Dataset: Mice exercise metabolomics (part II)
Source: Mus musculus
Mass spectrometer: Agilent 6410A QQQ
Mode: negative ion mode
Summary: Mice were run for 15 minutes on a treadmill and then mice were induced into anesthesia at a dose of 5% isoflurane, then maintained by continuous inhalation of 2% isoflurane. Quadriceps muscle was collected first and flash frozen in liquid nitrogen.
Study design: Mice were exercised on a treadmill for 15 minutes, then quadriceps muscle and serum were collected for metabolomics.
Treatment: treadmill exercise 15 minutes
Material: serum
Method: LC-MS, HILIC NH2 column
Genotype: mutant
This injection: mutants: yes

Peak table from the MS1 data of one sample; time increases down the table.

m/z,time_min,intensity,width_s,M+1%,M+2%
472.250,13.60,8.2e2,72,-,-
248.045,13.62,1.8e3,64,-,-
331.105,13.62,1.4e3,42,-,-
288.071,13.62,8.0e2,16,-,-
488.278,13.62,7.9e2,6,-,-
501.265,13.63,8.6e2,38,-,-
470.257,13.65,1.5e3,30,-,-
339.036,13.65,1.5e3,66,-,-
263.057,13.67,1.2e3,27,-,-
170.835,13.67,8.7e2,34,-,-
261.058,13.68,2.0e3,17,-,-
276.052,13.68,1.1e3,9,-,-
503.275,13.70,8.9e2,104,-,-
193.057,13.72,8.4e2,17,-,-
327.020,13.73,1.0e3,9,-,-
444.242,13.73,8.2e2,32,-,-
513.295,13.75,9.6e2,27,-,-
116.965,13.78,9.3e2,17,-,-
261.058,13.82,1.7e3,43,-,-
623.351,13.83,2.7e3,11,37,13
234.922,13.83,8.9e2,9,-,-
154.940,13.85,1.9e3,8,-,-
327.018,13.87,1.3e3,26,-,-
250.985,13.92,9.4e2,11,-,-
288.908,13.97,1.0e3,13,-,-
236.861,14.02,1.7e3,8,-,-
115.078,14.03,1.0e3,80,-,-
515.276,14.03,7.9e2,12,-,-
225.102,14.05,1.0e3,12,-,-
168.044,14.07,2.6e3,12,-,-
138.943,14.10,1.7e3,43,-,-
116.966,14.10,1.1e3,16,-,-
218.037,14.10,9.5e2,16,-,-
250.980,14.12,1.1e3,36,-,-
489.275,14.12,9.8e2,17,-,-
242.083,14.12,8.8e2,14,-,-
274.054,14.13,1.8e3,31,-,-
208.936,14.13,1.6e3,56,-,-
276.051,14.13,9.1e2,57,-,-
199.805,14.15,1.6e3,5,-,-
